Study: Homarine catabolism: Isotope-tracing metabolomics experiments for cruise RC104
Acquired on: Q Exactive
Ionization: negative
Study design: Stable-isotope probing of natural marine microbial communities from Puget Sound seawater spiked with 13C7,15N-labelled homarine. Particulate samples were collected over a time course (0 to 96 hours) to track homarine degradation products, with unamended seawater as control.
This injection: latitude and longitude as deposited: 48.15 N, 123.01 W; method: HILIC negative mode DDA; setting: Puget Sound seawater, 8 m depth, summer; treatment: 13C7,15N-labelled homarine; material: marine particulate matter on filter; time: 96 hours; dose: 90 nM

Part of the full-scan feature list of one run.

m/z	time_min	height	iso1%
134.071	2.62	2.4e4	-
135.066	2.62	1.7e4	-
272.018	2.62	1.5e4	-
116.079	2.62	1.3e4	-
134.035	2.64	4.5e4	-
100.945	2.64	3.7e4	-
113.034	2.64	1.6e4	-
250.036	2.64	1.4e4	-
189.017	2.64	1.3e4	-
98.948	2.66	9.6e4	-
162.066	2.66	2.0e4	-
117.054	2.66	2.0e4	-
164.899	2.66	1.4e4	-
89.023	2.68	6.2e4	-
204.912	2.68	3.3e4	-
127.896	2.68	1.5e4	-
457.138	2.68	1.4e4	-
202.075	2.71	4.3e4	-
334.896	2.71	2.5e4	-
96.934	2.71	1.7e4	-
179.070	2.71	1.6e4	-
185.045	2.73	4.3e4	-
162.902	2.73	2.7e4	-
189.067	2.73	2.3e4	-
61.003	2.75	1.6e4	-
145.051	2.77	8.7e4	-
120.055	2.77	7.3e4	-
133.051	2.77	4.5e4	-
130.040	2.77	4.4e4	-
88.039	2.77	3.8e4	-
110.035	2.77	3.5e4	-
212.237	2.77	3.4e4	-
150.066	2.77	3.3e4	-
122.035	2.77	3.3e4	-
157.051	2.77	3.2e4	-
159.067	2.77	2.9e4	-
108.055	2.77	2.7e4	-
147.066	2.77	2.6e4	-
171.067	2.77	2.4e4	-
212.123	2.77	2.2e4	-
212.025	2.77	2.1e4	-
61.002	2.77	1.9e4	-
138.940	2.77	1.7e4	-
124.050	2.79	4.9e4	-
94.028	2.79	4.1e4	-
123.019	2.79	1.8e4	-
90.008	2.79	1.7e4	-
244.905	2.81	3.1e4	-
400.867	2.81	2.7e4	-
246.929	2.81	1.4e4	-
80.964	2.84	5.6e4	-
111.007	2.84	1.6e4	-
143.034	2.86	4.1e4	-
241.083	2.86	3.4e4	-
152.985	2.86	1.6e4	-
211.279	2.88	5.2e4	-
202.075	2.88	4.9e4	-
61.998	2.88	3.1e4	-
158.955	2.88	1.8e4	-
228.931	2.91	9.1e4	-
310.877	2.91	1.6e4	-
325.044	2.91	1.6e4	-
61.036	2.93	2.4e4	-
127.002	2.93	1.8e4	-
145.051	2.95	9.8e4	-
120.055	2.95	9.5e4	-
61.017	2.95	8.3e4	-
105.044	2.95	7.8e4	-
131.035	2.95	7.1e4	-
130.040	2.95	6.0e4	-
121.051	2.95	5.6e4	-
118.040	2.95	5.3e4	-
133.051	2.95	5.3e4	-
157.051	2.95	4.8e4	-
148.051	2.95	4.4e4	-
171.067	2.95	4.1e4	-
163.061	2.95	4.0e4	-
147.066	2.95	4.0e4	-
186.078	2.95	3.9e4	-
159.067	2.95	3.7e4	-
122.035	2.95	3.5e4	-
304.078	2.95	2.7e4	-
144.055	2.95	2.3e4	-
121.039	2.95	2.3e4	-
160.051	2.95	1.7e4	-
119.060	2.95	1.5e4	-
188.938	2.97	1.0e5	-
212.131	2.97	3.9e4	-
155.016	2.97	2.5e4	-
126.038	2.97	1.9e4	-
135.066	2.97	1.5e4	-
202.075	2.99	5.2e4	-
180.957	3.01	2.0e4	-
190.017	3.01	2.0e4	-
61.026	3.01	1.8e4	-
156.995	3.04	1.7e4	-
118.941	3.04	1.3e4	-
92.024	3.06	9.1e4	-
145.051	3.06	8.9e4	-
123.055	3.06	8.3e4	-
134.035	3.06	8.3e4	-
136.050	3.06	6.6e4	-
148.050	3.06	5.8e4	-
294.903	3.06	4.5e4	-
159.067	3.06	4.3e4	-
95.024	3.06	4.2e4	-
107.024	3.06	3.8e4	-
147.066	3.06	3.4e4	-
97.039	3.06	3.3e4	-
96.055	3.06	3.0e4	-
146.071	3.06	2.5e4	-
96.910	3.06	2.4e4	-
108.019	3.06	2.2e4	-
177.077	3.06	2.0e4	-
175.062	3.06	1.9e4	-
113.034	3.06	1.8e4	-
146.035	3.06	1.5e4	-
82.028	3.08	7.6e4	-
76.987	3.08	2.4e4	-
138.066	3.10	3.1e4	-
162.066	3.10	1.8e4	-
74.023	3.10	1.7e4	-
236.124	3.10	1.4e4	-
61.017	3.13	7.6e4	-
227.140	3.13	1.6e4	-
222.157	3.13	1.5e4	-
133.049	3.15	8.1e4	-
88.039	3.15	4.0e4	-
212.025	3.15	2.4e4	-
272.018	3.15	1.5e4	-
126.904	3.17	3.4e4	-
156.942	3.17	1.5e4	-
95.984	3.19	1.6e4	-
61.017	3.21	1.0e5	-
211.912	3.21	3.2e4	-
212.124	3.21	1.7e4	-
265.157	3.21	1.3e4	-
202.075	3.23	8.0e4	-
61.036	3.23	3.9e4	-
141.000	3.25	7.8e4	-
154.086	3.25	6.0e4	-
63.991	3.25	1.5e4	-
133.990	3.28	2.0e4	-
149.060	3.28	1.9e4	-
156.995	3.28	1.9e4	-
212.122	3.28	1.8e4	-
147.066	3.28	1.8e4	-
61.115	3.30	1.0e5	-
76.987	3.30	1.5e4	-
297.153	3.30	1.3e4	-
135.029	3.32	2.0e4	-
127.039	3.32	1.8e4	-
161.008	3.34	6.6e4	-
188.059	3.34	1.6e4	-
182.930	3.34	1.5e4	-
159.102	3.34	1.5e4	-
196.910	3.36	1.1e5	-
126.904	3.36	3.8e4	-
225.112	3.36	1.5e4	-
355.187	3.36	1.5e4	-
157.015	3.39	8.9e4	-
71.012	3.39	5.1e4	-
61.017	3.41	9.8e4	-
212.026	3.41	1.8e4	-
211.066	3.41	1.4e4	-
95.984	3.41	1.4e4	-
117.018	3.45	2.7e4	-
159.066	3.45	1.8e4	-
91.021	3.48	5.0e4	-
121.028	3.48	3.7e4	-
79.956	3.48	1.4e4	-
341.084	3.50	1.5e4	-
61.115	3.52	8.5e4	-
215.055	3.52	5.7e4	-
211.279	3.52	4.0e4	-
131.035	3.52	2.0e4	-
236.124	3.52	1.7e4	-
172.957	3.54	3.5e4	-
61.036	3.54	1.7e4	-
178.017	3.54	1.5e4	-
61.001	3.56	1.1e5	-
94.912	3.58	1.5e4	-
229.107	3.58	1.5e4	-
136.990	3.60	2.1e4	-
145.013	3.60	1.5e4	-
93.044	3.63	2.9e4	-
201.067	3.65	5.3e4	-
101.034	3.65	1.5e4	-
127.896	3.65	1.4e4	-
279.135	3.67	1.7e4	-
137.034	3.71	1.1e5	-
187.108	3.71	8.9e4	-
168.998	3.71	5.1e4	-
61.017	3.73	7.7e4	-
211.911	3.73	3.7e4	-
61.036	3.73	3.3e4	-
194.905	3.73	2.5e4	-
243.017	3.73	1.9e4	-
61.017	3.76	1.0e5	-
211.279	3.76	3.9e4	-
117.927	3.76	2.4e4	-
61.115	3.78	8.9e4	-
73.028	3.78	6.0e4	-
212.124	3.78	1.7e4	-
263.077	3.80	1.5e4	-
82.028	3.82	6.8e4	-
160.971	3.82	2.7e4	-
76.987	3.82	2.5e4	-
82.040	3.85	9.3e4	-
92.024	3.85	6.3e4	-
145.051	3.85	6.0e4	-
123.055	3.85	5.1e4	-
134.035	3.85	4.8e4	-
99.019	3.85	4.0e4	-
65.013	3.85	3.9e4	-
136.050	3.85	3.9e4	-
111.055	3.85	3.3e4	-
133.051	3.85	3.2e4	-
124.050	3.85	3.0e4	-
122.035	3.85	3.0e4	-
95.024	3.85	2.9e4	-
123.019	3.85	1.7e4	-
138.066	3.87	3.5e4	-
157.051	3.87	3.2e4	-
219.080	3.87	2.4e4	-
159.067	3.87	2.3e4	-
201.569	3.87	1.6e4	-
136.039	3.87	1.4e4	-
156.056	3.87	1.3e4	-
138.055	3.89	3.5e4	-
112.970	3.91	2.1e4	-
95.951	3.91	1.5e4	-
114.933	3.91	1.4e4	-
288.156	3.93	2.7e4	-
161.044	3.93	1.8e4	-
113.059	3.93	1.6e4	-
223.080	3.93	1.4e4	-
131.035	3.95	3.7e4	-
251.103	3.95	2.5e4	-
156.995	3.95	1.4e4	-
244.039	3.95	1.3e4	-
120.055	3.97	7.3e4	-
107.043	3.97	5.4e4	-
130.040	3.97	5.1e4	-
121.051	3.97	4.5e4	-
118.040	3.97	4.4e4	-
163.061	3.97	3.9e4	-
186.078	3.97	3.7e4	-
148.051	3.97	3.2e4	-
147.066	3.97	3.0e4	-
171.067	3.97	2.3e4	-
149.046	3.97	1.8e4	-
121.039	3.97	1.7e4	-
162.066	3.97	1.7e4	-
177.077	3.97	1.7e4	-
144.055	3.97	1.5e4	-
190.074	3.97	1.4e4	-
109.065	4.00	6.8e4	-
153.055	4.02	9.1e4	-
111.019	4.02	8.0e4	-
159.029	4.02	3.0e4	-
61.998	4.02	2.4e4	-
61.003	4.02	1.6e4	-
154.946	4.02	1.4e4	-
229.107	4.02	1.3e4	-
61.115	4.04	8.4e4	-
212.874	4.06	4.5e4	-
211.279	4.06	4.3e4	-
206.046	4.06	2.4e4	-
329.182	4.08	1.7e4	-
202.075	4.10	2.9e4	-
221.092	4.10	2.4e4	-
103.002	4.10	2.1e4	-
111.007	4.10	1.6e4	-
61.016	4.12	9.3e4	-
138.018	4.12	2.3e4	-
201.067	4.12	1.7e4	-
107.049	4.12	1.5e4	-
138.940	4.15	1.5e4	-
96.976	4.19	1.0e5	-
61.115	4.19	9.0e4	-
103.039	4.19	1.7e4	-
61.017	4.21	7.9e4	-
164.001	4.21	2.3e4	-
111.044	4.21	1.4e4	-
212.131	4.24	3.5e4	-
147.066	4.24	2.2e4	-
212.025	4.24	2.1e4	-
294.179	4.24	1.7e4	-
61.004	4.24	1.6e4	-
201.040	4.24	1.5e4	-
167.931	4.26	3.9e4	-
201.076	4.26	3.9e4	-
125.899	4.26	2.6e4	-
218.122	4.26	1.6e4	-
157.011	4.26	1.5e4	-
128.034	4.26	1.4e4	-
105.988	4.28	1.4e4	-
188.059	4.30	4.5e4	-
248.113	4.30	3.8e4	-
212.236	4.30	2.8e4	-
123.019	4.30	1.5e4	-
116.049	4.30	1.5e4	-
61.017	4.32	1.0e5	-
258.145	4.32	4.6e4	-
169.050	4.32	1.3e4	-
99.007	4.34	5.8e4	-
152.038	4.34	5.3e4	-
211.279	4.34	4.3e4	-
145.051	4.34	4.2e4	-
76.987	4.34	2.8e4	-
61.002	4.34	1.8e4	-
192.052	4.34	1.7e4	-
100.003	4.34	1.5e4	-
183.102	4.34	1.3e4	-
187.060	4.37	6.2e4	-
187.024	4.39	8.1e4	-
61.017	4.39	5.7e4	-
211.911	4.39	3.3e4	-
96.008	4.39	2.2e4	-
267.146	4.39	1.4e4	-
61.036	4.41	4.1e4	-
72.992	4.41	2.6e4	-
103.998	4.41	1.3e4	-
92.024	4.44	9.6e4	-
130.040	4.44	8.6e4	-
131.035	4.44	8.4e4	-
133.051	4.44	8.2e4	-
134.035	4.44	6.6e4	-
136.050	4.44	6.6e4	-
121.051	4.44	6.5e4	-
118.040	4.44	6.5e4	-
150.066	4.44	6.3e4	-
110.035	4.44	6.1e4	-
171.066	4.44	5.7e4	-
159.066	4.44	5.7e4	-
157.051	4.44	5.7e4	-
148.050	4.44	5.3e4	-
163.062	4.44	5.2e4	-
122.035	4.44	4.8e4	-
108.055	4.44	4.7e4	-
96.055	4.44	4.6e4	-
186.078	4.44	4.4e4	-
162.066	4.44	3.7e4	-
124.050	4.44	3.5e4	-
134.071	4.44	2.7e4	-
149.046	4.44	2.6e4	-
93.008	4.44	2.4e4	-
177.077	4.44	2.4e4	-
94.912	4.44	2.2e4	-
146.035	4.44	2.2e4	-
119.024	4.44	1.9e4	-
190.073	4.44	1.8e4	-
94.028	4.44	1.7e4	-
61.002	4.44	1.7e4	-
156.056	4.44	1.6e4	-
212.018	4.46	3.9e4	-
173.081	4.46	2.5e4	-
265.157	4.46	1.6e4	-
185.081	4.46	1.6e4	-
188.064	4.48	1.4e4	-
223.080	4.50	1.7e4	-
211.786	4.52	1.5e4	-
457.138	4.54	2.5e4	-
188.092	4.59	1.9e4	-
297.153	4.61	1.3e4	-
167.978	4.63	1.5e4	-
103.998	4.63	1.5e4	-
474.285	4.63	1.3e4	-
118.941	4.66	1.4e4	-
132.055	4.68	8.3e4	-
145.051	4.68	6.3e4	-
123.055	4.68	4.4e4	-
121.051	4.68	4.1e4	-
131.035	4.68	3.6e4	-
118.040	4.68	3.3e4	-
171.066	4.68	2.4e4	-
146.071	4.68	1.9e4	-
162.066	4.68	1.8e4	-
61.115	4.70	1.0e5	-
211.279	4.70	5.7e4	-
172.957	4.72	3.9e4	-
212.133	4.72	2.7e4	-
96.934	4.72	1.7e4	-
65.013	4.74	6.5e4	-
188.059	4.74	4.3e4	-
95.024	4.74	3.6e4	-
122.035	4.74	3.5e4	-
138.066	4.74	3.2e4	-
76.987	4.74	3.0e4	-
114.018	4.74	2.9e4	-
90.008	4.74	1.7e4	-
123.019	4.74	1.4e4	-
101.023	4.77	1.9e4	-
180.957	4.77	1.9e4	-
161.044	4.79	2.1e4	-
115.005	4.79	1.5e4	-
400.867	4.79	1.4e4	-
61.017	4.81	8.4e4	-
214.080	4.83	1.1e5	-
